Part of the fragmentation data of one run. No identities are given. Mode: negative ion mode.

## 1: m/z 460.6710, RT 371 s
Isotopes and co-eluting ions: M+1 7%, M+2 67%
126.9050:100

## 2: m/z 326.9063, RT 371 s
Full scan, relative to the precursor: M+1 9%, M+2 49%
172.8441:100 326.9109:62

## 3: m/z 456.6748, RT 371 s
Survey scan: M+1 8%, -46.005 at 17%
126.9041:86 409.0790:100

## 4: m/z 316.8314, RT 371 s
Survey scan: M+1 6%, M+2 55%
316.7374:100

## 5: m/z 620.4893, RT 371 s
126.9037:100 180.8238:19 213.0243:25 228.8282:20 263.0209:18 286.7403:23 330.7454:19 368.8221:33

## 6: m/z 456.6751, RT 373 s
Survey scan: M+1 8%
126.9038:100

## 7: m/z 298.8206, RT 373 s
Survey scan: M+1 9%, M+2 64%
153.0917:100

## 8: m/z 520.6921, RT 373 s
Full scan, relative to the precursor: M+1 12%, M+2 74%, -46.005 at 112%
126.9037:100 298.8089:51 366.7276:53

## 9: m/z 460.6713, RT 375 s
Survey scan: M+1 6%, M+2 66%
126.9056:100

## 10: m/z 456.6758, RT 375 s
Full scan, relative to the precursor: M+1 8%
126.9056:100

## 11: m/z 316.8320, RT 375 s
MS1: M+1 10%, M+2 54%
316.7414:100

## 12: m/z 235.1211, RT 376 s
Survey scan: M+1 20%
207.1387:100 235.1215:84

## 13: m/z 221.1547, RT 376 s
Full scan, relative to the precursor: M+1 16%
126.9053:78 221.1541:100

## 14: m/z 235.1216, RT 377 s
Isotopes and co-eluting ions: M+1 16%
177.0906:100

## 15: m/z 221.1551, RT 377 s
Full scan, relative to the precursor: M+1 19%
221.1550:100

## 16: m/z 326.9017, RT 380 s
118.9129:24 120.9119:50 172.8423:100 174.8421:25 326.9014:48

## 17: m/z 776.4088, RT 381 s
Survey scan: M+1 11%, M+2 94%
126.9043:94 214.8979:35 216.8972:52 428.7299:42 443.7124:33 477.6518:30 522.6546:31 774.4117:28 776.4067:100

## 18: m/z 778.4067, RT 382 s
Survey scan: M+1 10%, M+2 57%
126.9058:100 214.8999:40 216.8969:59 292.8170:16 369.7509:16 398.7356:16 400.7244:38 444.7225:20 446.7227:17 463.6526:17 477.6544:31 526.5651:20 526.6488:24 598.5604:16 614.5599:17 616.5550:16 776.4052:38 778.4037:74

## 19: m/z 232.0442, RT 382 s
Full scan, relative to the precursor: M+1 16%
168.0830:72 169.0846:24 232.0434:100

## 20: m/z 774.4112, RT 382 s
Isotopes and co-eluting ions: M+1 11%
126.9044:75 214.8984:45 216.8959:23 396.7380:20 400.7303:18 409.0255:19 440.7244:15 442.7241:18 463.6562:34 477.6529:64 712.9131:22 774.4039:100

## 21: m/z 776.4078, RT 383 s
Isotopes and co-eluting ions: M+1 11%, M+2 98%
126.9042:81 214.9003:70 216.8961:64 334.8201:24 336.8180:15 374.7336:17 398.7375:30 400.7361:20 412.7303:27 414.7221:15 442.7255:21 443.7316:18 475.6541:20 477.6533:60 490.6578:22 522.6495:17 524.6498:33 730.4069:15 774.4147:39 776.4093:100

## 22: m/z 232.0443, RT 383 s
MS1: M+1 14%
126.9046:21 166.0666:31 168.0832:77 232.0448:100

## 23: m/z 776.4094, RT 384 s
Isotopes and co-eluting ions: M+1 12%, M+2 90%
126.9051:100 214.8998:22 216.8972:46 338.8927:19 400.7282:76 401.7374:22 477.6539:27 524.6494:44 598.5626:21 600.5656:21 614.5521:33 731.4037:20 774.4081:26 776.4037:98

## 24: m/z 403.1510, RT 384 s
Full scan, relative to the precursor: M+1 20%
126.9040:17 324.8979:17 324.9092:56 326.9055:100

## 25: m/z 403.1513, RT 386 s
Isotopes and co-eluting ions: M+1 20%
126.9059:32 158.8435:35 160.8426:25 324.9099:85 326.9066:100 398.9751:20

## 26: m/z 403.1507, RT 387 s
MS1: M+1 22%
126.9044:68 324.9070:65 325.9109:54 326.9102:100

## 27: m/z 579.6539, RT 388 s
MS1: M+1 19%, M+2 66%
126.9058:100 546.9719:35

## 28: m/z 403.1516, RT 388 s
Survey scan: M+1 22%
126.9048:41 324.9065:100 325.9097:54 326.9070:83 327.1337:45

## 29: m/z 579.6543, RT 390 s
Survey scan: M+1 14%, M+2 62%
126.9062:100 337.8962:40 401.0615:52

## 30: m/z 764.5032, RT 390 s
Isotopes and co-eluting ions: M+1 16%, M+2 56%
126.9046:68 218.9300:39 220.9285:100 224.8774:19 238.7539:22 240.7407:17 242.7480:19 250.9401:18 266.9710:51 268.9684:21 290.8889:18 304.8655:34 332.8643:40 412.7668:27 426.8058:40 428.8009:21 524.7413:18 556.5898:19 560.5790:20 562.5775:18 640.5070:21 732.9009:18

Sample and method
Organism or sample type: Asparagopsis taxiformis
Instrument: Bruker timsTOF
Sample: material: gametophyte thalli; time: Spring; sampling year: 2023; fractiontype: F'
Project: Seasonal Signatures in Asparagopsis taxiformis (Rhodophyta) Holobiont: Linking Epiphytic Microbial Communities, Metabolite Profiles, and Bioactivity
